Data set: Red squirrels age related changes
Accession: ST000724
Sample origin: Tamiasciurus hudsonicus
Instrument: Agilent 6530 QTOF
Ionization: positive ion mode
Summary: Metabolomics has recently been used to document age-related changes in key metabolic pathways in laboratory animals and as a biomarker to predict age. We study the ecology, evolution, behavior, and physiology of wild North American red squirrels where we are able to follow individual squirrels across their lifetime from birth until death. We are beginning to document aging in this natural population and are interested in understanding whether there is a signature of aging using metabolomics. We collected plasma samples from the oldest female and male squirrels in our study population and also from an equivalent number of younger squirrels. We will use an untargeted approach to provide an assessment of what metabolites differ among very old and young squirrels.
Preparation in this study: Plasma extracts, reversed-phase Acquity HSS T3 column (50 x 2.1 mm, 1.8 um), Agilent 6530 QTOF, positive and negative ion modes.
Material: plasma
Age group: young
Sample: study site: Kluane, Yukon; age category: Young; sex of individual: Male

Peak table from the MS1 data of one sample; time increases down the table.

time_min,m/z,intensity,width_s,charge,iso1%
1.04,236.998,2.7e3,7,-,-
1.06,145.033,3.5e3,7,-,-
1.06,143.066,3.0e3,3,-,-
1.07,175.117,2.2e3,8,-,-
1.08,156.071,3.2e3,23,-,-
1.10,273.084,9.3e3,8,1,16
1.11,152.037,5.7e3,4,-,-
1.13,143.033,3.2e3,10,-,-
1.14,404.176,2.6e3,7,-,-
1.14,202.108,2.3e3,6,-,-
1.15,143.037,3.1e3,8,-,-
1.16,172.041,7.9e3,8,-,-
1.17,182.985,3.0e3,17,-,-
1.20,427.110,9.0e3,7,1,20
1.20,139.050,6.5e3,11,-,-
1.20,225.088,6.2e3,7,-,-
1.22,84.045,1.0e4,6,-,-
1.22,204.121,2.6e3,8,-,-
1.22,107.071,2.2e3,9,-,-
1.23,259.093,4.0e3,5,-,-
1.23,91.020,2.8e3,5,-,-
1.24,148.097,6.0e3,14,-,-
1.24,276.097,4.9e3,8,1,15
1.24,292.076,2.5e3,4,-,-
1.25,290.135,4.3e3,5,-,-
1.25,114.057,2.1e3,10,-,-
1.26,192.070,2.8e3,6,-,-
1.29,88.040,7.4e3,8,-,-
1.30,125.021,5.2e3,6,-,-
1.30,167.073,2.9e3,12,-,-
1.30,132.075,4.8e3,4,-,-
1.34,123.044,7.9e3,6,1,11
1.34,147.043,5.1e3,3,-,-
1.34,450.161,4.1e3,5,1,24
1.35,229.154,8.9e3,28,1,18
1.35,307.047,8.7e3,9,-,-
1.35,147.074,5.6e3,8,-,-
1.35,119.049,3.7e3,6,-,-
1.35,158.003,3.2e3,27,-,-
1.35,472.145,3.1e3,5,1,25
1.35,101.024,2.5e3,13,-,-
1.35,84.960,2.6e3,21,-,-
1.37,233.012,2.6e3,5,-,-
1.38,245.077,6.3e3,6,-,-
1.39,267.059,6.8e3,8,1,15
1.40,276.102,5.8e3,7,-,-
1.41,298.086,2.4e3,5,-,-
1.45,307.049,6.3e3,2,-,-
1.45,127.037,6.2e3,10,-,-
1.45,408.148,3.0e3,19,-,-
1.48,233.072,2.3e3,4,-,-
1.49,144.102,6.9e3,15,-,-
1.49,69.070,6.4e3,11,-,-
1.50,147.077,4.3e3,10,-,-
1.50,314.125,2.6e3,5,-,-
1.50,284.099,2.5e3,14,-,-
1.52,176.069,4.0e3,14,-,-
1.53,575.128,2.5e3,25,1,31
1.54,307.045,1.0e4,11,-,-
1.54,432.236,3.0e3,9,1,23
1.54,200.001,2.1e3,16,-,-
1.55,189.008,2.7e3,12,-,-
1.55,247.050,2.2e3,11,-,-
1.57,145.049,2.4e3,16,-,-
1.61,87.184,2.5e3,4,-,-
1.61,291.218,2.1e3,6,-,-
1.62,176.073,2.7e3,5,-,-
1.63,278.126,2.4e3,6,-,-
1.64,340.198,5.4e3,5,-,-
1.68,233.091,4.8e3,6,-,-
1.70,129.064,2.3e3,8,-,-
1.71,105.528,3.0e3,6,-,-
1.72,194.117,3.2e3,31,-,-
1.72,215.027,2.2e3,6,-,-
1.73,126.038,2.6e3,6,-,-
1.76,296.197,6.0e3,6,1,22
1.79,186.112,4.8e3,10,1,16
1.79,203.066,2.6e3,6,-,-
1.80,189.008,2.3e3,10,-,-
1.80,445.184,1.1e4,15,1,27
1.80,116.070,2.4e3,33,-,-
1.81,499.165,5.7e3,7,1,22
1.81,160.077,5.1e3,10,1,15
1.81,177.102,3.8e3,10,-,-
1.82,293.244,5.3e3,11,-,-
1.82,268.104,2.8e3,9,-,-
1.83,154.066,5.4e3,7,-,-
1.83,221.092,4.5e3,9,-,-
1.84,175.048,1.2e4,12,-,-
1.84,157.083,6.6e3,11,1,14
1.84,136.041,4.3e3,11,-,-
1.85,443.129,5.8e3,7,1,28
1.87,152.058,1.0e4,6,-,-
1.87,294.155,6.0e3,10,1,10
1.88,147.076,2.3e3,15,-,-
1.92,143.036,2.4e3,53,-,-
1.93,171.063,2.2e3,15,-,-
2.00,255.098,2.3e3,6,-,-
2.05,158.003,4.9e3,48,-,-
2.05,212.092,4.7e3,5,-,-
